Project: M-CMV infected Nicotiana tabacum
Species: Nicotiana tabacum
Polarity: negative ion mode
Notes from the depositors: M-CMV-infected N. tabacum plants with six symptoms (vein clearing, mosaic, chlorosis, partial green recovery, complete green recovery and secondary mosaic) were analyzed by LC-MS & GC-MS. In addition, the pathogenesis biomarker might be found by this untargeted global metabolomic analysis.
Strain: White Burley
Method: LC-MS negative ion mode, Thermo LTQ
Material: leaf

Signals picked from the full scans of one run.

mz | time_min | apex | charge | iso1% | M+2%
474.1 | 3.16 | 7.4e2 | - | - | -
361.3 | 3.16 | 2.2e3 | - | - | -
403.3 | 3.16 | 1.2e3 | - | - | -
303.2 | 3.16 | 1.2e3 | - | - | -
316.0 | 3.16 | 1.0e3 | - | - | -
540.4 | 3.16 | 7.8e2 | - | - | -
631.3 | 3.16 | 7.6e2 | - | - | -
325.9 | 3.17 | 5.0e3 | 1 | 36 | -
305.8 | 3.17 | 2.1e3 | - | - | -
774.0 | 3.17 | 1.5e3 | - | - | -
766.0 | 3.17 | 1.3e3 | - | - | -
756.1 | 3.17 | 1.3e3 | - | - | -
630.1 | 3.17 | 9.5e2 | - | - | -
302.1 | 3.17 | 8.9e2 | - | - | -
330.1 | 3.17 | 8.8e2 | - | - | -
925.9 | 3.17 | 8.7e2 | - | - | -
632.1 | 3.17 | 7.1e2 | - | - | -
328.0 | 3.18 | 4.7e3 | - | - | -
507.0 | 3.18 | 4.1e3 | - | - | -
754.2 | 3.18 | 3.4e3 | 1 | 40 | -
511.1 | 3.18 | 3.0e3 | 1 | 28 | -
770.1 | 3.18 | 2.9e3 | 1 | 57 | -
305.1 | 3.18 | 2.7e3 | - | - | -
289.9 | 3.18 | 2.5e3 | 1 | 19 | -
768.0 | 3.18 | 2.4e3 | 1 | 47 | -
752.1 | 3.18 | 2.2e3 | - | - | -
280.1 | 3.18 | 1.9e3 | - | - | -
998.8 | 3.18 | 1.8e3 | 1 | 27 | -
927.9 | 3.18 | 1.6e3 | - | - | -
572.9 | 3.18 | 1.4e3 | - | - | -
306.9 | 3.18 | 1.3e3 | - | - | -
996.8 | 3.18 | 1.2e3 | - | - | -
521.2 | 3.18 | 1.1e3 | - | - | -
776.2 | 3.18 | 1.0e3 | - | - | -
417.3 | 3.18 | 9.6e2 | - | - | -
335.2 | 3.18 | 9.2e2 | - | - | -
750.1 | 3.18 | 7.9e2 | 1 | 56 | -
541.2 | 3.18 | 7.5e2 | - | - | -
525.2 | 3.18 | 7.0e2 | - | - | -
625.0 | 3.19 | 2.7e3 | - | - | -
526.2 | 3.19 | 2.3e3 | 1 | 35 | 25
627.1 | 3.19 | 2.2e3 | - | - | -
939.6 | 3.19 | 1.5e3 | 1 | 63 | -
236.3 | 3.19 | 1.3e3 | - | - | -
527.1 | 3.19 | 9.7e2 | - | - | -
594.8 | 3.19 | 8.4e2 | - | - | -
673.4 | 3.19 | 7.5e2 | 1 | 57 | -
457.0 | 3.20 | 3.5e3 | - | - | -
350.2 | 3.20 | 2.5e3 | - | - | -
709.3 | 3.20 | 1.5e3 | 1 | 30 | -
805.5 | 3.20 | 1.3e3 | - | - | -
382.1 | 3.20 | 1.3e3 | - | - | -
909.4 | 3.20 | 8.6e2 | - | - | -
418.1 | 3.20 | 7.2e2 | - | - | -
515.2 | 3.20 | 7.0e2 | - | - | -
725.4 | 3.20 | 3.7e3 | 1 | 55 | -
465.3 | 3.20 | 2.0e3 | - | - | -
226.1 | 3.20 | 2.0e3 | - | - | -
883.4 | 3.20 | 2.0e3 | - | - | -
253.2 | 3.20 | 1.8e3 | - | - | -
885.5 | 3.20 | 1.0e3 | - | - | -
464.5 | 3.20 | 8.6e2 | - | - | -
459.2 | 3.20 | 7.4e2 | - | - | -
738.4 | 3.21 | 1.1e3 | - | - | -
176.3 | 3.21 | 8.6e2 | - | - | -
619.1 | 3.21 | 7.0e2 | - | - | -
357.3 | 3.23 | 1.3e3 | - | - | -
341.7 | 3.23 | 1.1e3 | - | - | -
275.2 | 3.23 | 1.0e3 | - | - | -
467.3 | 3.24 | 2.6e3 | 1 | 26 | -
596.6 | 3.24 | 2.2e3 | - | - | -
423.2 | 3.24 | 1.1e3 | - | - | -
311.2 | 3.24 | 1.1e3 | - | - | -
556.2 | 3.24 | 9.9e2 | - | - | -
449.1 | 3.24 | 8.2e2 | - | - | -
577.4 | 3.24 | 8.1e2 | - | - | -
545.3 | 3.24 | 7.7e2 | - | - | -
377.1 | 3.24 | 7.3e2 | - | - | -
270.1 | 3.24 | 6.9e2 | - | - | -
571.1 | 3.24 | 4.4e3 | 1 | 44 | -
557.2 | 3.24 | 3.8e3 | 1 | 28 | -
573.2 | 3.24 | 2.8e3 | 1 | 33 | -
983.4 | 3.24 | 1.5e3 | - | - | -
720.4 | 3.24 | 9.1e2 | - | - | -
693.3 | 3.24 | 8.7e2 | - | - | -
533.1 | 3.24 | 8.1e2 | - | - | -
466.1 | 3.24 | 8.1e2 | - | - | -
597.6 | 3.25 | 3.6e3 | - | - | -
595.6 | 3.25 | 2.5e3 | - | - | -
657.4 | 3.25 | 2.5e3 | 1 | 42 | -
855.4 | 3.25 | 9.6e2 | 1 | 56 | -
267.2 | 3.25 | 9.4e2 | - | - | -
194.3 | 3.25 | 7.9e2 | - | - | -
695.3 | 3.25 | 7.3e2 | 1 | 53 | -
272.3 | 3.25 | 7.1e2 | - | - | -
413.2 | 3.26 | 5.8e3 | - | - | -
254.5 | 3.26 | 3.1e3 | - | - | -
314.3 | 3.26 | 9.0e2 | - | - | -
578.2 | 3.26 | 8.5e2 | - | - | -
853.2 | 3.26 | 8.5e2 | - | - | -
268.5 | 3.26 | 7.7e2 | - | - | -
816.3 | 3.26 | 7.0e2 | - | - | -
451.2 | 3.27 | 3.7e3 | 1 | 24 | -
387.2 | 3.27 | 2.4e3 | - | - | -
818.9 | 3.27 | 9.8e2 | 1 | 71 | -
670.3 | 3.28 | 3.4e3 | 1 | 57 | 23
871.4 | 3.28 | 2.1e3 | 1 | 53 | 23
373.2 | 3.28 | 1.8e3 | - | - | -
342.1 | 3.28 | 1.7e3 | - | - | -
382.2 | 3.28 | 1.5e3 | - | - | -
722.3 | 3.28 | 8.8e2 | - | - | -
565.1 | 3.28 | 8.7e2 | - | - | -
291.1 | 3.28 | 7.9e2 | - | - | -
386.6 | 3.28 | 7.6e2 | - | - | -
298.3 | 3.28 | 7.0e2 | - | - | -
563.7 | 3.29 | 3.8e3 | - | - | -
481.1 | 3.29 | 9.9e2 | - | - | -
929.4 | 3.29 | 9.2e2 | - | - | -
482.4 | 3.29 | 8.3e2 | 1 | 44 | -
282.3 | 3.29 | 7.5e2 | - | - | -
178.4 | 3.29 | 3.6e3 | - | - | -
236.8 | 3.29 | 2.2e3 | 1 | 17 | -
414.3 | 3.29 | 1.5e3 | - | - | -
272.9 | 3.29 | 1.1e3 | - | - | -
264.2 | 3.29 | 1.0e3 | - | - | -
430.6 | 3.29 | 8.2e2 | - | - | -
765.6 | 3.29 | 7.3e2 | - | - | -
475.3 | 3.30 | 5.6e3 | 1 | 30 | -
562.5 | 3.30 | 1.6e3 | - | - | -
907.2 | 3.30 | 1.5e3 | 1 | 60 | 27
383.2 | 3.30 | 1.4e3 | - | - | -
258.9 | 3.30 | 8.2e2 | - | - | -
579.5 | 3.30 | 7.3e2 | - | - | -
353.1 | 3.31 | 4.1e3 | 1 | 24 | -
577.6 | 3.31 | 2.8e3 | - | - | -
250.9 | 3.31 | 2.3e3 | - | - | -
501.5 | 3.31 | 2.2e3 | - | - | -
503.1 | 3.31 | 2.0e3 | - | - | -
86.2 | 3.31 | 1.4e3 | - | - | -
209.1 | 3.31 | 1.2e3 | - | - | -
580.7 | 3.31 | 9.7e2 | - | - | -
506.3 | 3.31 | 7.7e2 | - | - | -
351.0 | 3.31 | 7.5e2 | - | - | -
581.7 | 3.31 | 7.4e2 | - | - | -
381.2 | 3.32 | 4.5e3 | - | - | -
521.2 | 3.32 | 4.4e3 | 1 | 29 | -
518.8 | 3.32 | 3.4e3 | - | - | -
652.2 | 3.32 | 1.8e3 | 1 | 35 | -
425.3 | 3.32 | 9.9e2 | - | - | -
586.2 | 3.32 | 7.5e2 | - | - | -
805.4 | 3.33 | 5.3e3 | 1 | 50 | 11
681.0 | 3.33 | 2.5e3 | 1 | 35 | 24
703.3 | 3.33 | 8.8e2 | - | - | -
493.4 | 3.33 | 7.0e2 | - | - | -
429.2 | 3.34 | 1.6e3 | 1 | 36 | -
540.2 | 3.34 | 1.5e3 | 1 | 42 | -
421.3 | 3.34 | 1.1e3 | - | - | -
333.2 | 3.34 | 1.0e3 | - | - | -
280.6 | 3.34 | 7.5e2 | - | - | -
804.2 | 3.34 | 2.9e3 | - | - | -
401.1 | 3.34 | 1.7e3 | - | - | -
455.4 | 3.34 | 1.1e3 | - | - | -
266.9 | 3.34 | 1.1e3 | - | - | -
415.2 | 3.35 | 4.0e3 | 1 | 27 | -
549.3 | 3.35 | 7.5e2 | - | - | -
465.1 | 3.36 | 4.2e3 | 1 | 28 | -
331.1 | 3.36 | 1.4e3 | - | - | -
802.5 | 3.36 | 7.9e2 | - | - | -
480.3 | 3.36 | 7.3e2 | - | - | -
698.3 | 3.37 | 2.5e3 | 1 | 63 | -
577.2 | 3.37 | 2.3e3 | - | - | -
441.3 | 3.37 | 1.5e3 | 1 | 47 | -
476.3 | 3.37 | 1.2e3 | - | - | -
266.6 | 3.37 | 1.1e3 | - | - | -
604.9 | 3.37 | 9.0e2 | - | - | -
809.4 | 3.37 | 8.8e2 | 1 | 51 | -
418.3 | 3.38 | 2.9e3 | - | - | -
249.1 | 3.38 | 2.9e3 | - | - | -
857.2 | 3.38 | 1.7e3 | - | - | -
215.1 | 3.38 | 1.5e3 | - | - | -
522.1 | 3.38 | 1.3e3 | 1 | 34 | -
322.2 | 3.38 | 9.9e2 | - | - | -
208.2 | 3.39 | 3.6e3 | - | - | -
385.1 | 3.39 | 3.0e3 | 1 | 27 | -
592.5 | 3.39 | 1.2e3 | 1 | 52 | -
359.2 | 3.39 | 9.1e2 | - | - | -
717.2 | 3.39 | 8.6e2 | - | - | -
481.2 | 3.39 | 8.3e2 | - | - | -
559.4 | 3.39 | 1.0e3 | 1 | 49 | -
854.6 | 3.39 | 8.1e2 | - | - | -
439.3 | 3.40 | 3.2e3 | 1 | 31 | -
250.5 | 3.40 | 2.5e3 | - | - | -
170.1 | 3.40 | 1.5e3 | - | - | -
285.2 | 3.40 | 1.1e3 | - | - | -
432.1 | 3.40 | 1.0e3 | - | - | -
447.3 | 3.40 | 8.9e2 | - | - | -
381.2 | 3.41 | 3.1e3 | 1 | 23 | -
431.2 | 3.41 | 1.9e3 | - | - | -
953.3 | 3.41 | 9.8e2 | - | - | -
258.5 | 3.41 | 9.7e2 | - | - | -
